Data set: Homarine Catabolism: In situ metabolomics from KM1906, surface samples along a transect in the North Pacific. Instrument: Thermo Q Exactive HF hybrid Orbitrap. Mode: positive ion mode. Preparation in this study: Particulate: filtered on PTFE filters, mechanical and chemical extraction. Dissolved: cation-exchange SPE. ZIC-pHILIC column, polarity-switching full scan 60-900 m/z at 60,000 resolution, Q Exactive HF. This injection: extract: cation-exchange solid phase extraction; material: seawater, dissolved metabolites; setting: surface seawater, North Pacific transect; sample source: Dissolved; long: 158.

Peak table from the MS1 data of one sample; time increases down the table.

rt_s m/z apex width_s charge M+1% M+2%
14 172.097 1.8e4 45 - - -
14 141.113 7.8e4 12 - - -
14 388.212 3.4e4 30 - - -
14 134.096 2.6e4 21 - - -
14 149.013 1.9e4 17 - - -
14 341.270 1.8e4 10 - - -
14 75.103 1.7e4 6 - - -
15 285.200 7.0e4 62 - - -
15 286.212 3.3e4 38 - - -
15 164.107 2.3e4 30 - - -
15 208.170 2.2e4 16 - - -
15 210.028 1.9e4 25 - - -
15 140.082 1.8e4 10 - - -
15 431.384 1.6e4 9 - - -
17 384.358 3.7e4 20 - - -
17 255.075 3.4e4 44 - - -
17 324.217 3.4e4 12 - - -
17 198.128 2.6e4 86 - - -
17 242.223 2.2e4 87 - - -
17 218.211 2.1e4 26 - - -
17 306.181 1.7e4 26 - - -
17 172.133 1.6e4 10 - - -
17 399.891 1.6e4 10 - - -
18 73.040 2.4e4 29 - - -
18 438.379 1.9e4 64 - - -
18 399.394 1.8e4 25 - - -
18 60.058 1.7e4 12 - - -
18 310.061 1.5e4 7 - - -
19 209.153 2.0e4 7 - - -
19 416.373 1.6e4 63 - - -
19 153.102 1.6e4 19 - - -
19 181.163 1.5e4 10 - - -
20 708.512 4.3e4 28 - - -
20 91.051 3.5e4 84 - - -
20 428.276 2.9e4 19 - - -
20 186.953 2.7e4 86 - - -
20 437.345 2.4e4 10 - - -
21 142.159 2.1e4 15 - - -
21 101.116 2.0e4 19 - - -
22 195.088 4.0e4 42 - - -
22 243.207 2.4e4 19 - - -
22 319.054 2.0e4 11 - - -
22 123.092 1.8e4 9 - - -
22 371.327 1.6e4 11 - - -
22 117.066 1.6e4 16 - - -
23 552.871 1.7e4 6 - - -
23 213.093 1.7e4 8 - - -
23 154.086 1.6e4 22 - - -
24 141.113 8.2e4 33 - - -
24 536.165 2.5e4 44 - - -
24 276.217 2.1e4 10 - - -
24 111.044 1.6e4 6 - - -
24 270.038 1.5e4 11 - - -
25 314.148 2.6e4 79 - - -
25 246.243 2.0e4 56 - - -
25 84.045 1.7e4 13 - - -
25 359.204 1.6e4 29 - - -
26 93.070 1.6e4 5 - - -
27 106.053 3.2e4 84 - - -
27 185.117 2.3e4 24 - - -
27 367.332 1.8e4 10 - - -
29 180.102 2.1e4 28 - - -
29 116.053 2.0e4 80 - - -
29 170.118 1.7e4 5 - - -
29 268.154 1.6e4 9 - - -
30 227.381 2.0e4 12 - - -
31 262.144 1.8e4 12 - - -
32 139.988 4.8e4 98 - - -
32 105.045 3.7e4 94 - - -
32 111.044 1.7e4 23 - - -
32 287.121 1.7e4 24 - - -
32 228.123 1.6e4 16 - - -
32 94.053 1.5e4 8 - - -
33 497.969 2.5e4 14 - - -
33 141.983 2.2e4 46 - - -
33 157.097 1.6e4 46 - - -
33 123.081 1.5e4 11 - - -
33 184.038 3.0e4 77 - - -
33 319.055 1.6e4 33 - - -
33 230.065 1.5e4 11 - - -
33 208.181 1.5e4 11 - - -
34 208.170 2.0e4 61 - - -
34 183.102 2.0e4 23 - - -
34 227.376 1.8e4 11 - - -
34 169.086 1.6e4 23 - - -
34 258.279 1.5e4 9 - - -
35 133.064 1.8e4 19 - - -
36 183.030 1.9e4 44 - - -
36 226.211 1.6e4 34 - - -
36 140.011 1.5e4 6 - - -
37 166.050 1.8e4 32 - - -
39 371.327 1.8e4 59 - - -
39 261.143 1.7e4 22 - - -
40 126.074 1.7e4 52 - - -
40 189.148 1.7e4 21 - - -
40 82.066 1.6e4 6 - - -
40 249.185 1.6e4 21 - - -
41 339.088 3.0e4 77 - - -
41 130.123 1.9e4 17 - - -
42 138.091 1.7e4 38 - - -
42 188.128 1.5e4 18 - - -
43 338.056 3.0e4 65 - - -
43 212.033 2.9e4 76 - - -
43 382.877 1.7e4 66 - - -
43 270.038 1.7e4 25 - - -
44 257.070 1.6e4 8 - - -
45 213.064 1.7e4 29 - - -
46 60.058 1.7e4 52 - - -
46 65.027 1.5e4 40 - - -
47 288.113 5.4e4 58 - - -
47 360.180 1.7e4 36 - - -
47 482.405 1.7e4 9 - - -
47 437.346 1.7e4 34 - - -
47 278.211 1.6e4 11 - - -
47 199.144 1.5e4 8 - - -
49 71.050 2.2e4 18 - - -
49 401.887 1.8e4 26 - - -
49 278.203 1.7e4 9 - - -
50 69.045 4.7e4 16 - - -
50 208.934 2.4e4 38 - - -
50 261.143 1.8e4 18 - - -
51 96.056 5.4e4 9 - - -
51 107.061 4.2e4 15 - - -
51 85.051 3.6e4 10 - - -
51 120.081 2.9e4 8 - - -
51 168.946 2.6e4 51 - - -
51 113.046 2.5e4 7 - - -
51 353.936 2.3e4 59 - - -
51 105.070 2.1e4 11 - - -
51 137.057 2.0e4 7 - - -
51 101.108 2.0e4 47 - - -
51 316.285 1.7e4 16 - - -
51 97.992 1.6e4 24 - - -
51 192.138 1.5e4 20 - - -
52 120.056 3.5e4 9 - - -
52 111.067 3.3e4 16 - - -
52 123.055 2.5e4 14 - - -
52 256.165 1.9e4 54 - - -
52 318.300 1.7e4 60 - - -
52 367.332 1.6e4 12 - - -
53 159.092 1.5e4 8 - - -
54 106.065 2.6e4 19 - - -
54 111.056 3.7e4 28 - - -
54 159.022 1.7e4 9 - - -
54 230.175 1.7e4 19 - - -
54 113.071 1.7e4 58 - - -
54 182.022 1.5e4 8 - - -
55 227.367 2.0e4 10 - - -
56 340.348 1.7e4 10 - - -
56 98.060 1.5e4 25 - - -
57 140.011 1.6e4 21 - - -
58 141.113 7.8e4 6 - - -
58 151.096 2.1e4 73 - - -
58 189.148 1.9e4 28 - - -
58 182.118 1.8e4 30 - - -
58 157.122 1.6e4 8 - - -
58 537.165 1.6e4 10 - - -
59 288.290 2.9e4 88 - - -
60 330.264 1.9e4 8 - - -
60 183.102 1.9e4 10 - - -
60 262.238 1.9e4 49 - - -
61 251.223 1.6e4 47 - - -
61 80.948 1.5e4 26 - - -
62 131.162 1.9e4 31 - - -
62 383.114 1.9e4 45 - - -
63 397.166 1.9e4 27 - - -
63 302.305 1.9e4 49 - - -
63 160.023 1.9e4 48 - - -
63 209.154 1.7e4 32 - - -
63 234.133 1.5e4 21 - - -
64 256.059 2.1e4 74 - - -
64 356.279 2.0e4 85 - - -
64 227.363 1.9e4 10 - - -
65 241.059 8.4e4 76 - - -
65 256.263 4.3e4 36 - - -
65 399.891 1.8e4 67 - - -
65 156.102 1.5e4 33 - - -
66 234.918 2.2e4 50 - - -
66 144.077 1.6e4 27 - - -
67 318.028 3.1e4 57 - - -
67 84.058 2.9e4 72 - - -
67 332.186 2.3e4 87 - - -
67 194.997 1.7e4 31 - - -
68 211.096 1.6e4 13 - - -
69 153.127 1.7e4 46 - - -
69 183.030 1.7e4 25 - - -
69 172.097 1.7e4 31 - - -
69 139.075 1.7e4 21 - - -
69 170.118 1.6e4 19 - - -
70 316.285 1.7e4 15 - - -
70 104.107 1.5e4 71 - - -
70 126.066 1.5e4 33 - - -
70 123.092 1.7e4 8 - - -
70 180.102 1.7e4 29 - - -
70 100.040 1.7e4 8 - - -
70 157.097 1.6e4 19 - - -
70 401.887 1.5e4 23 - - -
72 251.991 4.2e4 67 - - -
72 240.170 1.6e4 6 - - -
72 427.140 1.5e4 45 - - -
72 384.146 2.1e4 34 - - -
72 89.060 2.0e4 78 - - -
72 249.185 1.7e4 25 - - -
72 394.352 1.6e4 35 - - -
73 319.055 1.8e4 16 - - -
73 171.186 1.8e4 38 - - -
73 117.066 1.5e4 41 - - -
73 78.956 1.5e4 14 - - -
74 306.181 1.9e4 21 - - -
75 213.114 1.6e4 31 - - -
76 223.977 4.6e4 81 - - -
76 399.109 2.6e4 57 - - -
76 227.201 1.8e4 57 - - -
76 227.356 1.7e4 7 - - -
77 193.095 2.0e4 60 - - -
77 227.212 1.8e4 51 - - -
77 271.274 1.6e4 18 - - -
78 336.326 4.2e4 85 - - -
78 243.055 3.6e4 79 - - -
78 65.027 1.7e4 9 - - -
78 131.162 1.7e4 25 - - -
80 322.910 1.7e4 41 - - -
80 164.107 1.6e4 18 - - -
81 165.139 2.1e4 38 - - -
82 138.091 1.6e4 19 - - -
82 208.181 1.6e4 11 - - -
82 200.968 1.5e4 13 - - -
82 310.061 1.5e4 9 - - -
83 354.051 4.0e4 66 - - -
83 234.185 2.8e4 75 - - -
83 478.865 2.5e4 52 - - -
83 360.180 2.1e4 23 - - -
83 126.091 1.9e4 20 - - -
83 198.149 1.7e4 34 - - -
83 334.310 1.5e4 27 - - -
84 355.368 2.2e4 57 - - -
84 258.279 1.5e4 10 - - -
85 628.195 3.4e4 6 1 58 -
86 335.011 6.9e4 7 - - -
86 554.176 5.1e4 7 1 40 28
86 312.040 2.4e4 36 - - -
86 702.213 2.2e4 6 - - -
86 191.111 2.2e4 79 - - -
86 391.073 2.1e4 6 - - -
86 776.233 1.6e4 5 - - -
88 480.157 3.4e4 7 - - -
88 389.112 2.7e4 8 - - -
88 278.903 2.2e4 30 - - -
88 371.101 1.8e4 8 - - -
88 463.130 1.6e4 4 - - -
89 223.064 4.0e4 7 - - -
89 297.082 2.4e4 7 - - -
89 246.243 2.0e4 13 - - -
89 399.394 1.7e4 33 - - -
90 364.196 7.0e4 8 - - -
90 437.346 1.7e4 24 - - -
92 319.139 6.3e4 8 - - -
92 473.265 3.1e4 7 - - -
92 304.248 2.1e4 44 - - -
92 281.138 1.5e4 5 - - -
93 268.154 3.1e4 6 - - -
93 228.105 2.6e4 9 - - -
93 227.102 2.0e4 5 - - -
93 327.008 1.9e4 7 - - -
93 194.997 1.9e4 8 - - -
93 246.149 4.6e4 9 - - -
93 294.155 3.7e4 8 - - -
93 227.352 1.9e4 16 - - -
93 416.373 1.9e4 14 - - -
94 250.165 6.5e4 11 - - -
94 280.175 5.9e4 9 - - -
94 322.186 5.5e4 8 - - -
94 277.128 3.7e4 8 - - -
94 84.058 3.2e4 9 - - -
94 233.175 3.2e4 11 - - -
94 308.207 2.9e4 11 - - -
94 404.206 2.5e4 8 - - -
94 264.159 1.7e4 42 - - -
95 292.223 7.2e4 10 - - -
95 294.952 6.5e4 94 - - -
95 185.154 5.3e4 9 - - -
95 222.170 4.6e4 9 - - -
95 296.207 4.4e4 8 - - -
95 293.196 4.3e4 10 - - -
95 279.180 4.1e4 9 - - -
95 234.170 3.8e4 14 - - -
95 269.175 3.2e4 11 - - -
95 167.143 2.5e4 7 - - -
95 250.201 2.2e4 7 - - -
95 292.175 2.1e4 6 - - -
96 205.143 5.2e4 7 - - -
96 254.139 4.3e4 12 - - -
96 267.195 3.0e4 11 - - -
96 228.149 2.6e4 5 - - -
97 171.138 8.5e4 11 - - -
97 199.133 6.6e4 9 - - -
97 87.045 6.1e4 20 - - -
97 258.206 5.0e4 13 - - -
97 239.164 4.9e4 11 - - -
97 288.181 4.0e4 16 - - -
97 266.160 3.8e4 7 - - -
97 396.916 3.3e4 27 - - -
97 223.169 3.2e4 11 - - -
97 199.049 2.7e4 10 - - -
97 256.191 2.5e4 16 - - -
97 316.212 2.2e4 10 - - -
97 269.147 2.0e4 5 - - -
98 209.153 8.4e4 17 - - -
98 272.143 7.4e4 12 - - -
98 213.148 7.3e4 10 - - -
98 261.121 6.6e4 22 - - -
98 316.188 5.1e4 15 - - -
98 286.201 4.5e4 21 - - -
98 150.027 2.5e4 47 - - -
99 157.122 8.6e4 9 - - -
99 309.227 6.9e4 8 - - -
99 77.039 5.8e4 23 - - -
99 391.960 5.5e4 13 - - -
99 310.222 5.2e4 11 - - -
99 244.154 5.1e4 15 - - -
99 258.170 4.8e4 15 - - -
99 255.101 4.0e4 7 - - -
99 227.127 3.9e4 6 - - -
99 211.169 3.4e4 14 - - -
99 202.180 3.4e4 29 - - -
99 155.047 3.4e4 6 - - -
99 249.185 3.3e4 14 - - -
99 294.227 3.3e4 8 - - -
99 469.938 3.3e4 8 - - -
99 153.127 3.2e4 28 - - -
99 272.222 3.1e4 9 - - -
99 270.206 2.9e4 12 - - -
99 237.185 2.7e4 14 - - -
99 254.175 2.4e4 6 - - -
100 266.196 8.2e4 7 - - -
100 109.065 7.7e4 13 - - -
100 216.159 7.1e4 16 - - -
100 250.051 7.1e4 14 - - -
100 91.030 7.0e4 400 - - -
100 216.095 6.9e4 17 - - -
100 217.089 6.6e4 20 - - -
100 237.091 6.4e4 6 - - -
100 261.110 5.2e4 11 - - -
100 249.169 4.7e4 9 - - -
100 215.164 4.6e4 11 - - -
100 140.011 4.6e4 10 - - -
100 193.122 4.2e4 13 - - -
100 207.138 3.9e4 12 - - -
100 300.159 3.7e4 6 - - -
100 314.232 3.6e4 14 - - -
100 324.238 3.5e4 9 - - -
100 160.023 3.2e4 9 - - -
100 274.165 3.1e4 15 - - -
100 253.179 3.1e4 17 - - -
100 217.162 3.0e4 5 - - -
100 209.117 2.6e4 12 - - -
100 205.122 2.2e4 9 - - -
100 141.983 2.0e4 5 - - -
100 236.149 2.0e4 6 - - -
101 197.153 7.0e4 15 - - -
101 177.148 6.5e4 9 - - -
101 186.185 3.0e4 18 - - -
101 179.143 3.0e4 9 - - -
101 203.106 3.0e4 16 - - -
101 246.133 2.8e4 9 - - -
102 172.169 8.0e4 12 - - -
102 183.138 7.8e4 12 - - -
102 240.181 5.6e4 10 - - -
102 313.996 5.2e4 16 - - -
102 326.254 4.0e4 8 - - -
102 241.143 3.9e4 12 - - -
102 178.986 3.9e4 27 - - -
102 302.232 3.7e4 8 - - -
102 221.154 3.5e4 18 - - -
102 147.117 3.5e4 9 - - -
102 215.128 1.9e4 9 - - -
103 111.081 8.1e4 12 - - -
103 111.044 7.6e4 9 - - -
103 91.042 6.9e4 16 - - -
103 155.070 6.1e4 8 - - -
103 96.056 5.3e4 22 - - -
103 179.106 4.6e4 15 - - -
103 85.051 4.5e4 5 - - -
103 187.096 4.5e4 13 - - -
103 181.086 4.3e4 18 - - -
103 120.081 4.0e4 19 - - -
103 69.045 3.7e4 8 - - -
103 219.047 3.7e4 8 - - -
103 135.080 3.5e4 17 - - -
103 178.086 3.2e4 10 - - -
103 204.138 2.8e4 7 - - -
104 268.212 8.4e4 8 - - -
104 145.122 7.8e4 6 - - -
104 225.148 7.3e4 15 - - -
104 174.112 7.1e4 6 - - -
104 147.101 7.0e4 6 - - -
104 177.112 6.4e4 15 - - -
104 178.122 6.1e4 12 - - -
104 287.178 5.8e4 15 - - -
104 224.149 5.3e4 11 - - -
